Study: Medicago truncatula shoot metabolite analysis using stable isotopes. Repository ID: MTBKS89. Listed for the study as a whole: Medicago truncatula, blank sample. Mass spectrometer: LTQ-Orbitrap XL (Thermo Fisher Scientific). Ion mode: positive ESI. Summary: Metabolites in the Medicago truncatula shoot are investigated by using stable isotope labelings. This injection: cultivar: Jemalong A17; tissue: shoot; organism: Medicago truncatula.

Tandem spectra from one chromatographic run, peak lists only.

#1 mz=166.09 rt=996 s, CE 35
Peak;Mass;I
1;120.06;100
2;149.13;5
3;124.03;2

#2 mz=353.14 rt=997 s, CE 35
Peak;Mass;I
1;335.09;100
2;249.01;53
3;317.08;40
4;329.10;37
5;177.04;33
6;311.29;26
7;334.42;25
8;336.11;11
9;330.17;10
10;266.85;8

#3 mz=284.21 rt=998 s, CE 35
Peak;Mass;I
1;239.18;100

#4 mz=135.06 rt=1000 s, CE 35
Peak;Mass;I
1;88.93;100
2;116.99;13
3;107.03;3

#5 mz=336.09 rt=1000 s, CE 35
Peak;Mass;I
1;318.90;100
2;301.11;2

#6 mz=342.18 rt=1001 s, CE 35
Peak;Mass;I
1;324.74;100
2;162.98;79
3;117.05;21
4;323.64;10
5;135.05;5

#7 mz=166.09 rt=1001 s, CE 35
Peak;Mass;I
1;120.09;100
2;149.00;6
3;124.00;3
4;148.04;2

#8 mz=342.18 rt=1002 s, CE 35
Peak;Mass;I
1;324.76;100
2;163.09;74
3;117.12;15
4;323.11;9
5;323.72;4
6;279.25;2

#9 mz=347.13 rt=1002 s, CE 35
Peak;Mass;I
1;301.24;100
2;285.22;24
3;185.21;20
4;203.17;12
5;329.11;8
6;167.13;3

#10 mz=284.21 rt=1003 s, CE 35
Peak;Mass;I
1;239.18;100
2;266.20;5

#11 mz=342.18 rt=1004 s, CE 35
Peak;Mass;I
1;324.72;100
2;162.91;80
3;117.02;17
4;323.32;9
5;324.02;6

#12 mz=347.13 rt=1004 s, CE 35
Peak;Mass;I
1;301.20;100
2;285.18;25
3;185.20;20
4;203.17;12
5;329.29;6
6;167.02;3

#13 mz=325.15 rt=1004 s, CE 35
Peak;Mass;I
1;162.92;100
2;117.01;71
3;307.27;41
4;306.33;21
5;177.11;15
6;249.16;8
7;279.13;8
8;289.26;5
9;303.90;5
10;315.95;5

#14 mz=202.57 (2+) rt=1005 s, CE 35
Peak;Mass;I
1;182.16;100
2;190.85;52

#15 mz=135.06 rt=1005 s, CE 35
Peak;Mass;I
1;89.00;100
2;117.02;11
3;88.08;3
4;107.01;3

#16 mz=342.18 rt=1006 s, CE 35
Peak;Mass;I
1;324.85;100
2;162.97;90
3;117.14;20
4;324.11;18
5;323.12;13

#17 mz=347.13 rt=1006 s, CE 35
Peak;Mass;I
1;301.24;100
2;285.24;23
3;185.14;20
4;203.11;12
5;329.15;7
6;167.07;3

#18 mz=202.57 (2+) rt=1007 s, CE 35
Peak;Mass;I
1;182.17;100
2;190.83;52

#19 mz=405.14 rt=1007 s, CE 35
Peak;Mass;I
1;361.22;100
2;319.23;5

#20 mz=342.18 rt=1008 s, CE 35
Peak;Mass;I
1;324.96;100
2;162.96;87
3;323.16;29
4;324.17;25
5;117.02;19
6;305.22;2

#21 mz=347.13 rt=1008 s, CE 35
Peak;Mass;I
1;301.23;100
2;285.21;26
3;185.17;23
4;203.07;13
5;329.12;7
6;167.11;3

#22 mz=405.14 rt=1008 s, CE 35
Peak;Mass;I
1;361.28;100
2;319.32;5

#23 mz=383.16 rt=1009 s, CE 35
Peak;Mass;I
1;365.09;100
2;135.12;22
3;346.96;20
4;187.06;14
5;321.22;12
6;364.40;11
7;303.23;6
8;231.09;5
9;243.21;4
10;329.15;4

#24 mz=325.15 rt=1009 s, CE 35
Peak;Mass;I
1;162.94;100
2;307.23;81
3;117.09;53
4;306.43;48
5;279.08;13
6;309.33;12
7;289.26;9
8;195.18;8
9;308.28;8
10;315.80;8

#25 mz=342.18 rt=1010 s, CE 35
Peak;Mass;I
1;324.63;100
2;323.23;75
3;162.92;62
4;117.04;13
5;305.15;5
6;297.25;2

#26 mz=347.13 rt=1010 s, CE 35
Peak;Mass;I
1;301.15;100
2;285.17;25
3;185.08;19
4;329.09;16
5;203.16;11
6;167.05;3
7;207.20;3
8;330.22;2

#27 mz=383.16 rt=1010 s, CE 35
Peak;Mass;I
1;365.09;100
2;364.49;33
3;134.98;21
4;347.11;19
5;187.10;15
6;321.02;13
7;303.11;6
8;231.16;6
9;185.09;6
10;329.09;5

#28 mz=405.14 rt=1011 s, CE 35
Peak;Mass;I
1;361.21;100
2;319.21;5
3;387.11;2

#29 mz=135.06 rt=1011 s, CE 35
Peak;Mass;I
1;88.99;100
2;117.04;13
3;88.14;4
4;107.00;3

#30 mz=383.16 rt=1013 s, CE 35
Peak;Mass;I
1;365.16;100
2;364.35;24
3;185.04;23
4;135.10;17
5;346.64;13
6;221.21;10
7;187.17;10
8;347.35;10
9;207.28;9
10;339.21;8

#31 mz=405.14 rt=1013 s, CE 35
Peak;Mass;I
1;361.19;100
2;243.07;7
3;387.16;6
4;319.37;5
5;373.18;3
6;273.30;3

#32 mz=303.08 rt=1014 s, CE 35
Peak;Mass;I
1;141.08;100
2;140.09;67
3;163.02;9
4;285.22;6
5;139.11;6
6;142.09;4
7;257.12;4
8;145.10;3
9;284.31;3
10;97.02;3

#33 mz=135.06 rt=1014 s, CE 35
Peak;Mass;I
1;88.98;100
2;116.98;13
3;107.00;5
4;88.15;5

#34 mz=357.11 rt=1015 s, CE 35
Peak;Mass;I
1;339.22;100
2;338.33;17
3;223.18;5
4;321.25;2

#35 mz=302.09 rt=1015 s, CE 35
Peak;Mass;I
1;139.99;100
2;163.01;6
3;284.16;2

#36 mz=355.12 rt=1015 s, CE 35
Peak;Mass;I
1;337.16;100
2;221.24;4
3;319.21;2

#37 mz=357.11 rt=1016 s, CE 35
Peak;Mass;I
1;339.21;100
2;338.22;66
3;340.16;13
4;223.12;4
5;222.17;3
6;321.23;2

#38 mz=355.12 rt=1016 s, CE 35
Peak;Mass;I
1;337.11;100
2;221.11;4

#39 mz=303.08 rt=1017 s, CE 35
Peak;Mass;I
1;141.04;100
2;140.20;15
3;163.00;6
4;285.21;6
5;257.18;4
6;145.06;3

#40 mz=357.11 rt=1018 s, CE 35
Peak;Mass;I
1;339.21;100
2;338.18;73
3;340.23;13
4;223.12;5
5;321.08;4
6;222.13;3

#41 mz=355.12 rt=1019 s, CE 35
Peak;Mass;I
1;337.14;100
2;221.13;2

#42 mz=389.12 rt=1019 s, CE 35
Peak;Mass;I
1;297.20;100
2;370.98;84
3;213.05;60
4;121.00;27
5;279.15;17
6;353.14;5
7;227.18;4
8;345.29;3
9;343.18;3
10;379.60;2

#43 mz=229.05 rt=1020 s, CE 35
Peak;Mass;I
1;211.03;100
2;183.06;6

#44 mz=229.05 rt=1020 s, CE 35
Peak;Mass;I
1;211.07;100
2;210.10;36
3;212.06;10
4;186.95;8
5;183.05;7
6;182.07;3

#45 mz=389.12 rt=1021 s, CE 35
Peak;Mass;I
1;297.14;100
2;370.99;84
3;213.03;66
4;121.04;32
5;279.18;19
6;353.21;5
7;343.21;4
8;379.54;4
9;141.15;2
10;345.23;2

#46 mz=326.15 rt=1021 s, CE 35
Peak;Mass;I
1;290.99;100
2;231.01;22
3;273.07;17
4;248.94;15
5;290.38;15
6;105.01;3
7;280.86;3
8;127.03;2
9;308.16;2

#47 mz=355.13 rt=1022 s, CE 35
Peak;Mass;I
1;337.13;100
2;319.28;2

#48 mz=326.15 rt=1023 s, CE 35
Peak;Mass;I
1;290.89;100
2;231.00;18
3;273.02;14
4;248.95;13
5;291.97;5
6;105.02;3

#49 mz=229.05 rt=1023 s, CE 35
Peak;Mass;I
1;211.01;100
2;183.05;6

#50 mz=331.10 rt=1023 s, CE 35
Peak;Mass;I
1;287.14;100
2;245.16;7
3;271.11;6
4;227.15;4
5;269.20;2

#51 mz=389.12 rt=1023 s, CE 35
Peak;Mass;I
1;297.13;100
2;371.05;87
3;213.09;59
4;121.02;29
5;279.20;20
6;370.18;14
7;343.25;7
8;380.22;5
9;208.24;4
10;211.94;4

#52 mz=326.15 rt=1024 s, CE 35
Peak;Mass;I
1;290.94;100
2;231.04;20
3;273.01;16
4;249.02;11
5;290.33;9
6;105.04;3
7;291.95;3
8;248.39;3
9;127.13;2

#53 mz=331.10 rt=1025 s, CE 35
Peak;Mass;I
1;287.21;100
2;245.25;6
3;271.14;6
4;227.14;4
5;269.20;2

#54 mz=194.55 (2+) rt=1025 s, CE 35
Peak;Mass;I
1;182.98;100
2;174.08;79
3;138.03;17
4;191.79;3

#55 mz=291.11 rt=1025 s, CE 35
Peak;Mass;I
1;273.11;100
2;231.14;91
3;127.01;47
4;272.08;18
5;230.48;17
6;218.97;11
7;274.27;11
8;256.86;9
9;247.13;9
10;248.40;8

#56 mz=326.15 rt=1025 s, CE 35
Peak;Mass;I
1;291.91;100
2;290.94;32
3;232.10;16
4;274.18;16
5;230.95;10
6;250.04;8
7;249.21;7
8;273.02;6
9;105.07;5
10;308.93;3

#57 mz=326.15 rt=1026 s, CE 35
Peak;Mass;I
1;290.96;100
2;231.00;18
3;273.09;14
4;248.95;13
5;292.02;5
6;105.07;3
7;127.08;2

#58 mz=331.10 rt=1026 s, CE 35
Peak;Mass;I
1;287.18;100
2;245.18;7
3;271.11;6
4;227.07;3
5;269.18;2

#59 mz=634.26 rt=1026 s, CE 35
Peak;Mass;I
1;616.17;100
2;598.47;35
3;612.19;32
4;590.39;30
5;326.32;27
6;454.32;25
7;572.38;24
8;602.51;23
9;482.91;23
10;563.45;18

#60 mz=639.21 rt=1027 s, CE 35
Peak;Mass;I
1;331.11;100
2;373.17;76
3;551.09;65
4;509.29;14
5;553.13;14
6;595.26;12
7;484.03;9
8;621.40;8
9;347.20;7
10;594.62;6

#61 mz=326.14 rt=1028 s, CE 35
Peak;Mass;I
1;290.95;100
2;231.02;18
3;273.05;15
4;248.91;12
5;292.01;5
6;105.03;3
7;127.09;2

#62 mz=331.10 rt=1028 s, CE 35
Peak;Mass;I
1;287.16;100
2;245.19;7
3;271.11;7
4;227.21;4
5;269.22;2

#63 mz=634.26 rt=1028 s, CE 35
Peak;Mass;I
1;616.38;100
2;590.20;59
3;553.69;40
4;472.35;35
5;490.24;31
6;400.43;29
7;501.39;26
8;474.34;22
9;590.95;22
10;602.18;20

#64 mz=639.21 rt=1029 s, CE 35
Peak;Mass;I
1;331.21;100
2;551.24;62
3;373.23;45
4;553.12;23
5;595.10;15
6;484.45;15
7;347.01;13
8;621.23;8
9;579.10;5
10;287.24;5

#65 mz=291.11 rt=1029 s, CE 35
Peak;Mass;I
1;230.96;100
2;273.00;100
3;127.00;55
4;177.03;8
5;115.02;7
6;218.61;7
7;274.26;6
8;189.14;6
9;219.24;6
10;247.24;4

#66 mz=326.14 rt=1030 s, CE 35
Peak;Mass;I
1;290.91;100
2;230.97;19
3;273.04;16
4;248.96;14
5;291.96;6
6;105.06;4
7;127.01;2

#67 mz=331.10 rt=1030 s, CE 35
Peak;Mass;I
1;287.21;100
2;245.25;7
3;271.20;5
4;227.09;4
5;269.29;3

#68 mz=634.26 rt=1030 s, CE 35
Peak;Mass;I
1;616.00;100
2;480.46;29
3;570.82;29
4;602.27;28
5;536.46;26
6;454.40;25
7;590.18;23
8;576.32;21
9;515.78;19
10;625.45;19

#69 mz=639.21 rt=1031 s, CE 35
Peak;Mass;I
1;331.19;100
2;551.11;54
3;373.21;37
4;595.13;24
5;621.22;17
6;347.19;14
7;553.43;11
8;552.80;8
9;287.10;8
10;509.10;6

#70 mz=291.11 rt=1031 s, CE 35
Peak;Mass;I
1;273.09;100
2;231.00;95
3;127.01;35
4;219.13;9
5;274.34;8
6;245.15;6
7;281.99;6
8;275.36;6
9;177.06;5
10;255.25;4

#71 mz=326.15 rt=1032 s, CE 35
Peak;Mass;I
1;290.92;100
2;230.96;17
3;273.07;14
4;248.91;14
5;292.04;6
6;104.98;3
7;126.98;2

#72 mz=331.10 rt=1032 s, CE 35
Peak;Mass;I
1;287.13;100
2;245.22;6
3;271.17;4
4;227.13;3

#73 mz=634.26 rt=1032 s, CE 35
Peak;Mass;I
1;616.26;100
2;598.12;38
3;611.64;34
4;615.03;24
5;572.62;23
6;590.33;18
7;588.11;18
8;573.73;17
9;563.13;17
10;326.17;15

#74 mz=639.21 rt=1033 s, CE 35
Peak;Mass;I
1;331.21;100
2;551.18;69
3;373.29;31
4;621.27;18
5;508.97;14
6;347.14;12
7;595.07;12
8;553.14;11
9;305.33;8
10;606.20;8

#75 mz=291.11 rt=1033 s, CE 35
Peak;Mass;I
1;273.14;100
2;231.02;53
3;274.26;17
4;127.13;16
5;272.42;13
6;271.00;10
7;245.23;8
8;275.23;8
9;187.95;8
10;219.11;8

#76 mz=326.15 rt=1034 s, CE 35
Peak;Mass;I
1;290.92;100
2;230.97;18
3;273.03;14
4;249.10;12
5;292.04;5
6;105.03;2
7;248.39;2
8;126.94;2

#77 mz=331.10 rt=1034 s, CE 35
Peak;Mass;I
1;287.19;100
2;271.09;8
3;245.13;7
4;227.16;4
5;269.24;2

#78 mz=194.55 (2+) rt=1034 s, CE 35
Peak;Mass;I
1;182.80;100
2;173.98;87
3;138.02;40
4;191.54;4
5;153.04;2
6;194.69;2

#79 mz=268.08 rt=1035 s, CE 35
Peak;Mass;I
1;134.04;100
2;250.10;86
3;116.07;6
4;88.05;5
5;222.02;4

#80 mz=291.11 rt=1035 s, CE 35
Peak;Mass;I
1;273.25;100
2;231.08;49
3;248.93;24
4;126.99;24
5;274.30;19
6;272.57;18
7;188.14;17
8;271.03;14
9;281.77;11
10;164.12;11

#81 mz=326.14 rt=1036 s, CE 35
Peak;Mass;I
1;290.96;100
2;231.00;18
3;248.93;14
4;273.02;14
5;292.05;5
6;105.04;2
7;308.39;2
8;307.23;2

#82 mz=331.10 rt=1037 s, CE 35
Peak;Mass;I
1;287.18;100
2;271.13;6
3;313.09;6
4;245.26;5
5;227.06;4
6;269.18;3
7;285.14;2

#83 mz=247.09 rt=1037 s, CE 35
Peak;Mass;I
1;144.09;100
2;229.11;47
3;200.98;4
4;124.11;2
5;205.16;2

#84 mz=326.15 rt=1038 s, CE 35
Peak;Mass;I
1;290.95;100
2;231.00;19
3;248.95;15
4;273.11;15
5;104.99;3
6;308.28;2
7;127.12;2

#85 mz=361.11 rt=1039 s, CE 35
Peak;Mass;I
1;317.19;100
2;275.22;5
3;343.23;2
4;299.29;2

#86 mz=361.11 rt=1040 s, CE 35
Peak;Mass;I
1;317.20;100
2;275.29;4
3;343.15;3
4;299.32;2

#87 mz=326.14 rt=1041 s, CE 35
Peak;Mass;I
1;290.98;100
2;248.94;20
3;231.00;20
4;273.07;15
5;308.19;4
6;104.97;3
7;127.07;2

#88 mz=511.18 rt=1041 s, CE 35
Peak;Mass;I
1;479.31;100
2;354.18;38
3;493.22;32
4;478.25;25
5;492.54;19
6;304.19;15
7;353.14;14
8;494.15;11
9;467.24;10
10;303.18;9

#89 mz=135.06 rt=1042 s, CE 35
Peak;Mass;I
1;88.93;100
2;116.97;12
3;107.07;3

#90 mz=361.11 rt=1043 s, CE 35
Peak;Mass;I
1;317.18;100
2;343.22;6
3;275.21;4
4;299.22;3

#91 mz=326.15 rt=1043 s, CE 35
Peak;Mass;I
1;290.92;100
2;248.97;52
3;231.04;22
4;273.03;15
5;308.16;8
6;290.17;5
7;105.02;3
8;281.28;3
9;284.26;3
10;280.17;2

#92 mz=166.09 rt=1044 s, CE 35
Peak;Mass;I
1;120.07;100
2;149.07;5
3;123.94;4
4;148.02;2
5;125.01;2

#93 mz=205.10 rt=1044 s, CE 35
Peak;Mass;I
1;188.10;100
2;189.10;12

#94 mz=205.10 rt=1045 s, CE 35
Peak;Mass;I
1;189.15;100
2;190.12;3

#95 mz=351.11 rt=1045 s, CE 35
Peak;Mass;I
1;333.23;100
2;351.14;12
3;332.36;8

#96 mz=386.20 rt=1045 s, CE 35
Peak;Mass;I
1;294.93;100
2;237.11;38
3;259.02;34
4;368.85;24
5;163.04;15
6;276.93;11
7;236.45;10
8;144.97;6
9;217.03;4
10;332.75;4

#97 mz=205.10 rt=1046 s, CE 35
Peak;Mass;I
1;188.07;100
2;189.05;15

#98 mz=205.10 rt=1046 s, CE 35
Peak;Mass;I
1;189.07;100
2;190.11;3

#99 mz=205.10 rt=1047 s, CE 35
Peak;Mass;I
1;188.14;100
2;189.10;84

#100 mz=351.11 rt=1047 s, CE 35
Peak;Mass;I
1;333.21;100
2;351.18;11
3;332.30;5

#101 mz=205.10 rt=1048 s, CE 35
Peak;Mass;I
1;188.10;100
2;189.11;15

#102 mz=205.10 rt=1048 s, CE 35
Peak;Mass;I
1;189.13;100
2;190.13;3

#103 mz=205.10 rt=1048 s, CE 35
Peak;Mass;I
1;188.14;100
2;189.10;90

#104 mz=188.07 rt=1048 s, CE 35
Peak;Mass;I
1;146.98;100
2;145.10;11
3;171.09;3

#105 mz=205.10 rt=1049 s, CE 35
Peak;Mass;I
1;188.07;100
2;189.08;14

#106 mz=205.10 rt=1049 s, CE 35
Peak;Mass;I
1;189.07;100
2;190.11;3

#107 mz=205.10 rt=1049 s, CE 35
Peak;Mass;I
1;188.18;100
2;189.10;88

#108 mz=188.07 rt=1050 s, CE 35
Peak;Mass;I
1;147.01;100
2;145.15;11
3;171.13;2

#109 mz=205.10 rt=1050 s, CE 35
Peak;Mass;I
1;188.11;100
2;189.12;14

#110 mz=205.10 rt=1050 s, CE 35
Peak;Mass;I
1;189.07;100
2;190.18;4

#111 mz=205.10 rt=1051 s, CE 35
Peak;Mass;I
1;188.06;100
2;189.11;94

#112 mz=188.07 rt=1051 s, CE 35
Peak;Mass;I
1;147.05;100
2;145.09;11
3;171.15;4

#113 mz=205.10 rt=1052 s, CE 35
Peak;Mass;I
1;188.08;100
2;189.10;14

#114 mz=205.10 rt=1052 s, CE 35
Peak;Mass;I
1;189.06;100
2;190.14;4

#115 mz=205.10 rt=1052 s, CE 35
Peak;Mass;I
1;189.10;100
2;188.09;94

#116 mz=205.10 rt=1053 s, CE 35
Peak;Mass;I
1;188.10;100
2;189.19;14

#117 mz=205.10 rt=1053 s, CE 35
Peak;Mass;I
1;189.09;100
2;190.12;4

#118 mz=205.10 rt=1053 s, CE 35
Peak;Mass;I
1;189.08;100
2;188.07;95
